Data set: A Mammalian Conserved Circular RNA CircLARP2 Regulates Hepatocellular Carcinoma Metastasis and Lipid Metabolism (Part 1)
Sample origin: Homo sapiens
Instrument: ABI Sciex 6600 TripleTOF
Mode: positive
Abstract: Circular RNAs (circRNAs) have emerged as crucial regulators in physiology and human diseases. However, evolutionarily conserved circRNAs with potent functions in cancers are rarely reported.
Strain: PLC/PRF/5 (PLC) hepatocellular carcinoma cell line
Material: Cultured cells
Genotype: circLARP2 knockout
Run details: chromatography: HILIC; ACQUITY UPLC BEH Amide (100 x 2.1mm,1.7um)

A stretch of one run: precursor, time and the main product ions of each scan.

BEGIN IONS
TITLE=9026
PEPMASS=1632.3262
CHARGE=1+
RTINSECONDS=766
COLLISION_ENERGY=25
86.0968 5
104.1072 3
184.0729 100
185.0765 12
186.0775 4
198.0886 3
816.6466 6
1632.3165 3
END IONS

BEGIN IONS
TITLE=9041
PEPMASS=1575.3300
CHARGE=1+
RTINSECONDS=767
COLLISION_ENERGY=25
86.0968 3
184.0729 100
185.0765 6
787.6671 5
788.6708 5
END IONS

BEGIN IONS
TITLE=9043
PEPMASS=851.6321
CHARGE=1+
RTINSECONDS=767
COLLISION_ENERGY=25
86.0968 13
124.9999 2
162.9553 19
184.0729 100
185.0764 11
668.5731 5
792.5651 34
END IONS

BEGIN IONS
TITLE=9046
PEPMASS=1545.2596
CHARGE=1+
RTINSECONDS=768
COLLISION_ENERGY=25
86.0969 2
184.0729 100
185.0765 7
813.6805 3
END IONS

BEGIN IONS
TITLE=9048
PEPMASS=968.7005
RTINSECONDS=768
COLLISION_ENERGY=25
184.0729 1
264.2679 2
278.2837 1
806.6426 1
968.6983 100
END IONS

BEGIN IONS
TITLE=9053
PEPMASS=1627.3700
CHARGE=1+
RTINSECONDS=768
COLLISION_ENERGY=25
86.0968 4
184.0728 100
185.0765 6
813.6824 5
814.6859 5
END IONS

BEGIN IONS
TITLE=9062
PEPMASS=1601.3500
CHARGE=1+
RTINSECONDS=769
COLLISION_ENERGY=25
86.0968 3
184.0727 100
185.0764 6
787.6671 2
788.6704 2
813.6827 2
814.6860 2
END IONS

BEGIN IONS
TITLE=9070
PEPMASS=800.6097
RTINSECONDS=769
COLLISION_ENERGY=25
86.0968 3
184.0729 100
END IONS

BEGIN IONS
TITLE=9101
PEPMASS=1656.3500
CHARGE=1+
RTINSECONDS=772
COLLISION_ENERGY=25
86.0968 4
104.1072 2
184.0729 100
185.0765 6
842.6609 3
843.6639 3
1656.3348 2
END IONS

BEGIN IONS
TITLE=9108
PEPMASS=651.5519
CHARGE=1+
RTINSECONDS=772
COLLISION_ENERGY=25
633.6359 2
651.5494 100
END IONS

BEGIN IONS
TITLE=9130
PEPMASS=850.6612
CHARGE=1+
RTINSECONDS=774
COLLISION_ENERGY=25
86.0968 4
184.0729 100
850.6716 8
END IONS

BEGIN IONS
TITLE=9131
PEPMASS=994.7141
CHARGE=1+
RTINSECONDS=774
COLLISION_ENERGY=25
832.6586 1
994.7134 100
END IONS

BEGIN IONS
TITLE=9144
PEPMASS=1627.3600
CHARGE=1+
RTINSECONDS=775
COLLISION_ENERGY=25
86.0968 4
184.0729 100
185.0765 6
813.6832 4
814.6851 4
END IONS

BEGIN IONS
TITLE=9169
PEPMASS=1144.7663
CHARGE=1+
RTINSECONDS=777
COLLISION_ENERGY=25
982.7139 10
1144.7662 100
END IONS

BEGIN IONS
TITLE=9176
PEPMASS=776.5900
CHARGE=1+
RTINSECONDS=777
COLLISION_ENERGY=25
146.9815 13
184.0730 24
185.0766 4
612.6061 3
652.5984 100
776.5907 60
END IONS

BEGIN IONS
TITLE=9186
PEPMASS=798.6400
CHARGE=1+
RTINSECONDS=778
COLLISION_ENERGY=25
86.0968 5
162.9553 3
184.0729 100
618.6167 4
657.5796 5
739.5784 4
798.6448 9
END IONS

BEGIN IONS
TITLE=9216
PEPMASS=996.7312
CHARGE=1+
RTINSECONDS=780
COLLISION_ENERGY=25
184.0730 3
834.6780 1
996.7285 100
END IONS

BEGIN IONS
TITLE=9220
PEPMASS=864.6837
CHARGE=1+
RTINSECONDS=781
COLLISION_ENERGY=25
86.0968 18
146.9815 50
184.0729 100
659.5966 15
681.5778 56
805.5697 36
END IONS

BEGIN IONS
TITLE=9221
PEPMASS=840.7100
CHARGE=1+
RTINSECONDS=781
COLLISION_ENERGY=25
86.0968 5
146.9816 4
184.0729 100
185.0765 10
657.5701 3
781.5601 3
END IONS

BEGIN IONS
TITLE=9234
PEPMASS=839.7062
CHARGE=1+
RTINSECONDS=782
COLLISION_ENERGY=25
86.0967 6
146.9814 6
184.0728 100
185.0764 4
656.5587 5
780.5659 4
END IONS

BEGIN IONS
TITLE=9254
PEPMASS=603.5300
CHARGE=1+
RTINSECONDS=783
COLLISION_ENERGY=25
224.2369 10
236.2368 100
237.2402 66
254.2473 15
255.2507 10
264.2681 61
265.2717 48
282.2787 9
283.2822 8
585.5798 13
END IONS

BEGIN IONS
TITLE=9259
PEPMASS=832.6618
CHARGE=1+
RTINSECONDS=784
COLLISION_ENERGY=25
184.0729 1
832.6609 100
END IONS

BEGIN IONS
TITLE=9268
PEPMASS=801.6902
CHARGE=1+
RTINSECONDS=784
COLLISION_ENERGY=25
86.0969 4
184.0729 100
185.0765 6
660.5996 30
END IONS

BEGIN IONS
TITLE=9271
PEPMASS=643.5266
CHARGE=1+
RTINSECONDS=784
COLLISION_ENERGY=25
643.5903 100
END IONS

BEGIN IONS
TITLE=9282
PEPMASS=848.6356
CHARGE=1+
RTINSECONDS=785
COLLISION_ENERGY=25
86.0970 1
146.9817 1
184.0730 15
185.0764 2
665.5870 1
789.5734 3
848.6363 100
END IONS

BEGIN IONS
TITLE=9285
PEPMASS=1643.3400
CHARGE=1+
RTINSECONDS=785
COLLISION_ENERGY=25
184.0729 4
832.6614 100
833.6647 100
END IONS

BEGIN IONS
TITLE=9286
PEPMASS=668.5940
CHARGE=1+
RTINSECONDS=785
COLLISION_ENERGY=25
668.5931 100
END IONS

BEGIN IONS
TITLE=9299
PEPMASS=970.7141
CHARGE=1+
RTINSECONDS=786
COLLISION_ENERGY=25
184.0730 4
264.2687 1
808.6602 1
970.7138 100
END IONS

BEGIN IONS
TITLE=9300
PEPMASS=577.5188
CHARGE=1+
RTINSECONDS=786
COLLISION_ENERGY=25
224.2368 12
236.2368 93
237.2401 70
252.2680 12
254.2473 14
264.2681 100
265.2715 92
282.2787 15
283.2818 15
559.5624 15
END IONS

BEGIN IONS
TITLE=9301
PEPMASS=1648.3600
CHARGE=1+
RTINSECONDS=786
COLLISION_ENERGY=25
86.0968 24
146.9814 24
184.0729 14
654.6146 61
655.6205 47
778.6060 86
779.6102 73
836.6642 8
837.6794 100
838.6832 93
END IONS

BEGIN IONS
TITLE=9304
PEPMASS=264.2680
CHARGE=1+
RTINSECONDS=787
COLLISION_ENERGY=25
82.0654 1
264.2679 100
END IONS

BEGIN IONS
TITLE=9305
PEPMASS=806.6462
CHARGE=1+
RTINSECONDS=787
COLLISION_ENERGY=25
184.0730 1
806.6454 100
END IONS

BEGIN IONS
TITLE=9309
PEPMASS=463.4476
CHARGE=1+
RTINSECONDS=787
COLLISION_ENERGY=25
407.3851 1
463.4470 100
END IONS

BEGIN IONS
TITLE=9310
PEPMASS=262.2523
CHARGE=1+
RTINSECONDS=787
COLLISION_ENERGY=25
82.0655 2
262.2523 100
END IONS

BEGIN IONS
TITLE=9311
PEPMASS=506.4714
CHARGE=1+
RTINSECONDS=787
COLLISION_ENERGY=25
506.4707 100
END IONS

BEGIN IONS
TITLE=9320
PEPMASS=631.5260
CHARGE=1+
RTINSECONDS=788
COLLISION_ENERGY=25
252.2682 10
253.2714 7
263.2558 4
264.2680 100
265.2715 76
282.2785 15
283.2822 13
601.6098 3
613.6097 11
631.5225 7
END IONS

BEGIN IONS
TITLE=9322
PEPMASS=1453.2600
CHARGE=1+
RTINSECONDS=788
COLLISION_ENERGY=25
806.6464 92
807.6497 100
832.6614 15
833.6650 11
END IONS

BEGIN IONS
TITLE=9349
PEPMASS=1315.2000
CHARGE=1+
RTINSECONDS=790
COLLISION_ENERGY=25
668.5935 100
669.5972 92
END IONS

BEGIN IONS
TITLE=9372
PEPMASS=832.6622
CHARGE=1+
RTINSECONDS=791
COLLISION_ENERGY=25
184.0729 6
185.0768 1
832.6611 100
END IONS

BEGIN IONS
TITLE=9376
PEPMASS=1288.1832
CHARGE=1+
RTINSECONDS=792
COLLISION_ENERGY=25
642.5779 57
668.5935 100
END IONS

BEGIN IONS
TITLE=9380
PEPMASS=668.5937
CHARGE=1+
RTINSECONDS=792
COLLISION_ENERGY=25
650.6518 1
668.5930 100
END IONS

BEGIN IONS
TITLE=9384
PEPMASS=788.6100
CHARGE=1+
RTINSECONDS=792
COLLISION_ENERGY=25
86.0968 3
184.0728 100
185.0764 4
END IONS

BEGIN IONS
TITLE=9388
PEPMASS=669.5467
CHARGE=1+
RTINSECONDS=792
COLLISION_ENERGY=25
651.6536 100
END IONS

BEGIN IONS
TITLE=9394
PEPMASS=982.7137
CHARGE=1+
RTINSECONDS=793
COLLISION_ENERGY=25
820.6615 1
982.7131 100
END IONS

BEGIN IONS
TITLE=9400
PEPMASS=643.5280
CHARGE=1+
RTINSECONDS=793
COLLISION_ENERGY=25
643.5841 100
END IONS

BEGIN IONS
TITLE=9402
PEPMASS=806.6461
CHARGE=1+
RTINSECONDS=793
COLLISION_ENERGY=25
184.0730 1
806.6458 100
END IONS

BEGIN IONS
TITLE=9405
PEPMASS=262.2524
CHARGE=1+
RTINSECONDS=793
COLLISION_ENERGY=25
82.0656 2
262.2523 100
END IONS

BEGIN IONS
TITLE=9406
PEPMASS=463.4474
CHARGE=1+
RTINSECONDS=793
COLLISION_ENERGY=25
407.3855 1
463.4469 100
END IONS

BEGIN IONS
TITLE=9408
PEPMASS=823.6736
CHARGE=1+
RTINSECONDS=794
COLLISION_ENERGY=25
86.0968 22
120.9660 3
146.9815 37
164.0080 7
184.0731 8
618.5911 5
640.5983 84
660.5976 3
682.5812 6
764.5822 100
END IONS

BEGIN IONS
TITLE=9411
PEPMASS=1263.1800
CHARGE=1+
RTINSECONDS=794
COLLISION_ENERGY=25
642.5784 100
643.5822 85
668.5952 4
END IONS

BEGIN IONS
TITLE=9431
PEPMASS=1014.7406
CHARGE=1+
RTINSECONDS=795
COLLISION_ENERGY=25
184.0729 1
852.6845 1
1014.7401 100
END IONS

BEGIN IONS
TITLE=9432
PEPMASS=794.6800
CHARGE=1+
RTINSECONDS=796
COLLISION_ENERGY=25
146.9816 27
184.0730 100
262.2524 73
263.2559 70
264.2675 72
265.2718 46
266.2750 13
614.6144 20
632.6255 12
735.5283 33
END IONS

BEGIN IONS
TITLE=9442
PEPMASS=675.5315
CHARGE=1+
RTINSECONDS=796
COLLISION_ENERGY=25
95.0856 1
109.1010 1
184.0732 3
675.5265 100
END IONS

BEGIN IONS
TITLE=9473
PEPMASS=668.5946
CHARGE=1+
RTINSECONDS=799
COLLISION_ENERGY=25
264.2681 2
282.2788 3
300.2889 3
311.2937 2
318.3003 1
368.3874 1
384.3820 3
632.6328 1
650.6437 9
668.5889 100
END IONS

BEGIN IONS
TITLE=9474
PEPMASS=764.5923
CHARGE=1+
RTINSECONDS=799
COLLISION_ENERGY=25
146.9815 16
184.0731 2
600.6071 3
640.5983 100
764.5902 64
END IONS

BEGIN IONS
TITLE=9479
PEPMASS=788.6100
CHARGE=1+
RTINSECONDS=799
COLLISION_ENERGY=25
86.0968 4
184.0728 100
185.0763 4
788.6176 4
END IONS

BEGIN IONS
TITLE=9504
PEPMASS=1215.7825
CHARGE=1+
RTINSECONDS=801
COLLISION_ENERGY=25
184.0727 1
261.0278 1
279.0378 1
464.1067 1
654.4243 1
1012.7023 2
1215.7827 100
END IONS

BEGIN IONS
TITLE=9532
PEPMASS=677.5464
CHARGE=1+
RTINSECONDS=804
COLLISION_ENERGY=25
184.0729 1
264.2690 1
292.2996 1
677.5460 100
END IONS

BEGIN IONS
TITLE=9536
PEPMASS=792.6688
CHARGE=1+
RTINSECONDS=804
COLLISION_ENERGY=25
146.9815 3
184.0730 34
250.2526 8
262.2523 100
264.2681 32
280.2630 8
612.6063 11
614.6221 7
630.6174 7
668.6203 3
END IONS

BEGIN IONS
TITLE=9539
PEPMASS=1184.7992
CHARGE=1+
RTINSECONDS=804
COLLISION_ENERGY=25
1022.7457 11
1184.7983 100
END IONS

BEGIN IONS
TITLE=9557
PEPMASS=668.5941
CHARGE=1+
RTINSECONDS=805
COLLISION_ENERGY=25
650.6420 1
668.5929 100
END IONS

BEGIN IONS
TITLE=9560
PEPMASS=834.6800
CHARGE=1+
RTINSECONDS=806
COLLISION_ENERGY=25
184.0729 9
185.0768 1
415.3197 1
693.6202 1
834.6760 100
END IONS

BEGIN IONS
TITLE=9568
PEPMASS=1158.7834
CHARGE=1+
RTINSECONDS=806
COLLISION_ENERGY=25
996.7297 10
1158.7815 100
END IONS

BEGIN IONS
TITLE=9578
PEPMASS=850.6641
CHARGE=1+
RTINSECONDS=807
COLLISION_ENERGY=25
86.0968 16
97.1014 3
146.9815 18
184.0729 100
645.6168 9
666.6139 4
667.6143 30
709.6118 5
791.5953 53
850.6633 56
END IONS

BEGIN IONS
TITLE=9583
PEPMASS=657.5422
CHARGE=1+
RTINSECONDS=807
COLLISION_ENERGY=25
294.2262 1
312.2396 1
313.2386 1
339.2862 1
353.3014 1
361.2674 1
375.2822 1
440.3753 1
657.5349 100
END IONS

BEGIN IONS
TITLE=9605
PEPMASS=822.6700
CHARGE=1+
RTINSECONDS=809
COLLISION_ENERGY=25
86.0968 7
146.9814 11
184.0728 100
617.5850 2
639.5687 3
763.5596 18
END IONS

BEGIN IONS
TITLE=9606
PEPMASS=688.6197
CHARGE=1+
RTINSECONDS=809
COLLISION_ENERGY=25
688.6194 100
END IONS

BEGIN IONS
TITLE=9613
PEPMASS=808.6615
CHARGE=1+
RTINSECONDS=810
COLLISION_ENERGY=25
146.9814 1
184.0729 2
625.5138 1
749.5024 1
808.6616 100
END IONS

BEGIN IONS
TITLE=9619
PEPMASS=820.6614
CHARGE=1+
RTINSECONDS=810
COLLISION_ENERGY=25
86.0968 1
146.9814 1
184.0729 20
761.5399 1
820.6612 100
END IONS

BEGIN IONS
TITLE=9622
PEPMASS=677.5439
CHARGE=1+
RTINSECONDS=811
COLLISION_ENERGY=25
677.5520 100
END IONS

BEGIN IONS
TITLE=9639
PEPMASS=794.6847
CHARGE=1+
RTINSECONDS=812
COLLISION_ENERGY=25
146.9815 7
184.0729 35
252.2681 11
264.2679 100
282.2786 8
614.6216 9
616.6380 4
632.6324 9
735.5280 9
794.6750 15
END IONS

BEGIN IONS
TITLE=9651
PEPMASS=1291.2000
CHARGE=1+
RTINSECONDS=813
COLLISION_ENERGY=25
656.5938 100
657.5975 97
END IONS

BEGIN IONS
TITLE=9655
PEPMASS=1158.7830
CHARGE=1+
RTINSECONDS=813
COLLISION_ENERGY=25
996.7295 10
1158.7817 100
END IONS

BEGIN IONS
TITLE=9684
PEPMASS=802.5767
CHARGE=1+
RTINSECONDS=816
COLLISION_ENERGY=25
86.0968 3
184.0729 100
END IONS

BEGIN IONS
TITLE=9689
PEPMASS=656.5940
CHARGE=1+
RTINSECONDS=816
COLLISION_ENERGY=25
656.5933 100
END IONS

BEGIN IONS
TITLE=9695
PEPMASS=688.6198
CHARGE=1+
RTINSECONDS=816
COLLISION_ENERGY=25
688.6194 100
END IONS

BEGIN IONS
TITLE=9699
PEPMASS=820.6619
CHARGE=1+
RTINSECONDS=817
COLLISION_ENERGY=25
184.0730 1
820.6603 100
END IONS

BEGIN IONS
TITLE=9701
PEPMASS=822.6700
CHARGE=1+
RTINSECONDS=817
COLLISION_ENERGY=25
86.0967 4
184.0728 100
822.6688 30
END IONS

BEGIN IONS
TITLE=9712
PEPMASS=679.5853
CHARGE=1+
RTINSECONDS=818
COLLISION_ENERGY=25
250.2526 1
679.5810 100
END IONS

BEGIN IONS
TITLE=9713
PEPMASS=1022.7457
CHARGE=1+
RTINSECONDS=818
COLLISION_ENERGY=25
860.6935 1
1022.7439 100
END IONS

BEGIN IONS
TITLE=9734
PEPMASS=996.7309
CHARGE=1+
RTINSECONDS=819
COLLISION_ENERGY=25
834.6783 1
996.7285 100
END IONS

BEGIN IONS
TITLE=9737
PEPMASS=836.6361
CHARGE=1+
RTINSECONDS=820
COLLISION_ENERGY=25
86.0968 3
146.9815 5
164.0078 1
184.0730 6
357.0685 1
652.5999 2
653.6071 10
777.5901 12
778.6035 1
836.6367 100
END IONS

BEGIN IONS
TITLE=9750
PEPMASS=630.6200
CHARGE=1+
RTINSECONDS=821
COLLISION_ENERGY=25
121.1008 6
264.2683 32
282.2787 17
333.1692 100
612.6075 32
END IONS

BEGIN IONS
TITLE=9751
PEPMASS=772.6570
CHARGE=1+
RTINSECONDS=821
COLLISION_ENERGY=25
86.0968 3
184.0729 100
END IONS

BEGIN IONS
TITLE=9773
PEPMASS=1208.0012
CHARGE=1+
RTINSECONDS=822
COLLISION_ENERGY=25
577.5154 28
653.4739 100
654.4747 2
END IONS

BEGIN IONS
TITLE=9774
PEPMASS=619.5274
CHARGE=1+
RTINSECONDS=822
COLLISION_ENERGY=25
250.2525 16
251.2559 12
252.2681 7
253.2717 6
264.2680 81
265.2714 63
282.2786 12
283.2820 10
601.6096 8
619.5226 100
END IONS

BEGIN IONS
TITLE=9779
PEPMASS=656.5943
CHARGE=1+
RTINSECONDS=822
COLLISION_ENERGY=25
656.4983 4
656.5930 100
END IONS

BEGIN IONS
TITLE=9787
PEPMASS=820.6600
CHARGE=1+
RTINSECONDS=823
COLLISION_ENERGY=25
184.0730 7
185.0767 1
820.6614 100
END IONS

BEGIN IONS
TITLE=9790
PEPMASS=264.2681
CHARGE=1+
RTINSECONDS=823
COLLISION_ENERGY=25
82.0655 1
264.2679 100
END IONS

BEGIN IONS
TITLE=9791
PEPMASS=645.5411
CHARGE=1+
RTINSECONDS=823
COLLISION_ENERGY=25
83.0856 1
97.1012 1
263.2559 1
264.2677 1
265.2708 1
313.2734 1
645.5383 100
END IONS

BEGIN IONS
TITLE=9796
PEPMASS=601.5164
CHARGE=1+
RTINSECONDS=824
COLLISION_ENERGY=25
81.0703 2
95.0857 3
109.1013 1
121.1011 1
250.2522 12
251.2558 9
263.2568 1
264.2680 47
265.2716 37
601.5150 100
END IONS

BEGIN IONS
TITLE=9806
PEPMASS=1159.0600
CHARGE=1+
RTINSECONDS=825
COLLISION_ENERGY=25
184.0741 5
213.9088 6
264.2703 2
577.5150 49
578.5189 40
603.5309 92
604.5345 100
996.7372 7
1159.0448 4
END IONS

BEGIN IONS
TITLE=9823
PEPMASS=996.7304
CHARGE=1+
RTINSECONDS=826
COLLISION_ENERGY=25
834.6807 1
996.7288 100
END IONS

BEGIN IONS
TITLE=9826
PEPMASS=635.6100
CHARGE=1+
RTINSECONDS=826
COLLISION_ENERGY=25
250.2524 12
262.2523 68
263.2557 53
264.2680 49
265.2713 100
266.2748 59
267.2787 15
283.2818 15
284.2855 12
617.6117 23
END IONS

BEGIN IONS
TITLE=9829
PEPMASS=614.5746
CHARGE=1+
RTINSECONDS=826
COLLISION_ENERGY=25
264.2678 100
579.5339 4
END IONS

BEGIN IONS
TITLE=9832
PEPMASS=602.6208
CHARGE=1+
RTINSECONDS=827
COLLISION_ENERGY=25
95.0858 2
252.2678 100
602.6212 16
END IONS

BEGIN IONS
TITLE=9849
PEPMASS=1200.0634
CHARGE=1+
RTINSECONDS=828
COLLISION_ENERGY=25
86.0967 3
96.8980 2
184.0719 5
510.2198 2
558.8384 2
577.5131 6
603.5314 100
619.5258 99
645.5398 26
1106.2642 2
END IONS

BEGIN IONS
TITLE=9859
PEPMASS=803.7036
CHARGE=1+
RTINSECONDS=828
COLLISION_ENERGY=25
86.0968 3
184.0730 100
185.0765 5
END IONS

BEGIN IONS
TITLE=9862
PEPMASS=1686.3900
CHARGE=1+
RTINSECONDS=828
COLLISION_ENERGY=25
86.0968 4
104.1072 2
184.0728 100
185.0765 6
815.6977 2
816.7007 2
870.6924 4
871.6956 5
END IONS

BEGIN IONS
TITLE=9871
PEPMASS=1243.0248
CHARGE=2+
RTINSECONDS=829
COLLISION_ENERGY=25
86.0968 19
104.1072 23
632.6321 20
805.6371 21
834.6732 40
835.1733 100
835.6736 57
977.6372 23
978.6395 17
1243.0131 75
END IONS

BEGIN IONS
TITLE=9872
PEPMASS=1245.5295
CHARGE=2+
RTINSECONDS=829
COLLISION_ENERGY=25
86.0968 13
146.9816 5
654.6145 47
655.6182 21
778.6066 77
779.6100 36
780.6134 4
837.6797 100
838.6834 49
839.6873 6
END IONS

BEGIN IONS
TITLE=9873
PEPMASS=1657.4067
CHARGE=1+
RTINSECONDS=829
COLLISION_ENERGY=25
86.0968 5
104.1072 4
184.0729 100
185.0765 5
378.9870 2
438.0606 5
815.6982 3
816.7016 2
END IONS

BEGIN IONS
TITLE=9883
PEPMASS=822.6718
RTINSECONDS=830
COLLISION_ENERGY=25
86.0967 4
184.0728 100
822.6756 5
END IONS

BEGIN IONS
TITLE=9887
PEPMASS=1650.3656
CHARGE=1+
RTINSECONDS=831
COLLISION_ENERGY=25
86.0968 47
104.1071 51
184.0729 61
198.0885 60
834.6725 61
835.1731 100
835.6733 44
977.6375 41
1242.5114 42
1243.0156 37
END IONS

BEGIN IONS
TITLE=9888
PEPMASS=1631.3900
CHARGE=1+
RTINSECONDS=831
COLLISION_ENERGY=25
86.0968 3
184.0728 100
185.0765 6
815.6985 4
816.7014 4
END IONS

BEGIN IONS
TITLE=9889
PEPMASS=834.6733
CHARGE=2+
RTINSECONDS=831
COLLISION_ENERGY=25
86.0967 26
518.8590 21
614.6220 44
632.6323 46
633.6359 21
805.1349 27
805.6363 40
834.6725 100
977.6372 59
978.6399 36
END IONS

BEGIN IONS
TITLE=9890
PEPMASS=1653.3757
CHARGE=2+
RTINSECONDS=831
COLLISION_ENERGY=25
86.0968 16
146.9815 4
198.0885 6
654.6143 41
655.6178 27
778.6060 77
779.6095 57
837.6789 100
838.6826 83
1653.3750 10
END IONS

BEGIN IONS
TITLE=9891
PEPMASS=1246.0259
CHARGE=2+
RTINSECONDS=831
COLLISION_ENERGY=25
86.0968 17
146.9815 6
654.6144 54
655.6179 33
778.6065 82
779.6102 58
780.6132 12
837.6797 100
838.6832 78
839.6864 18
END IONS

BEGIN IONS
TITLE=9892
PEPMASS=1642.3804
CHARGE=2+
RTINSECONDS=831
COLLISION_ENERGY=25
86.0968 13
104.1072 14
184.0729 100
198.0885 16
778.6062 13
827.1841 10
837.6796 17
838.6832 11
1235.0264 9
1642.3654 13
END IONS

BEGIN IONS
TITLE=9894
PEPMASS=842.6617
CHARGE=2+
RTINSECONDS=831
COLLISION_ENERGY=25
86.0968 2
104.1071 2
184.0728 100
185.0764 11
526.3425 2
526.8430 2
END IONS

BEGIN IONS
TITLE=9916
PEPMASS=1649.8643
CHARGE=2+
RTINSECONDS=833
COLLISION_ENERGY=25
86.0968 30
104.1071 39
184.0729 45
198.0885 53
834.6724 100
835.1729 98
977.6379 34
1242.0120 29
1242.5166 68
1649.8564 33
END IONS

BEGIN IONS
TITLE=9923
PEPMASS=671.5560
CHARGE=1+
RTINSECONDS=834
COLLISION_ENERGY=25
339.2889 1
361.2696 1
367.3202 1
389.3019 1
671.5533 100
END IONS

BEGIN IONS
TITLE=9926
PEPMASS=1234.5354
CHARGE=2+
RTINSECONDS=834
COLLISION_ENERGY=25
86.0968 17
104.1072 18
184.0730 100
778.6055 17
826.6840 19
827.1843 26
837.6821 19
918.7173 12
961.6609 10
1234.5248 58
END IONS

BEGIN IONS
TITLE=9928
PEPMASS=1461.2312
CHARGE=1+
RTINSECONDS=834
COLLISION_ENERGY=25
86.0968 21
104.1074 4
146.9816 14
184.0730 4
654.6145 69
655.6170 67
778.6063 84
779.6098 89
837.6801 77
838.6835 100
END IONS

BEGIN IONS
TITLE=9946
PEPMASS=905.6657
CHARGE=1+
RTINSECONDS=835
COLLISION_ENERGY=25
86.0968 16
104.1070 3
146.9815 9
184.0730 36
185.0763 4
292.0394 4
654.6144 90
778.6063 100
837.6798 97
905.6544 11
END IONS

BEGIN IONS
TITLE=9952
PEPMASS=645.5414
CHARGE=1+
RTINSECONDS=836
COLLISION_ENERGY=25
85.1015 1
339.2887 1
341.3058 1
361.2703 1
645.5391 100
END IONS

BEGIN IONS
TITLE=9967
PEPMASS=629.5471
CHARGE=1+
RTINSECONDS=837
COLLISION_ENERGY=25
264.2680 1
265.2716 1
629.5457 100
END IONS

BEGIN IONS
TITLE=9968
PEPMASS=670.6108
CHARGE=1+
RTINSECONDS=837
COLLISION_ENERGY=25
670.6091 100
END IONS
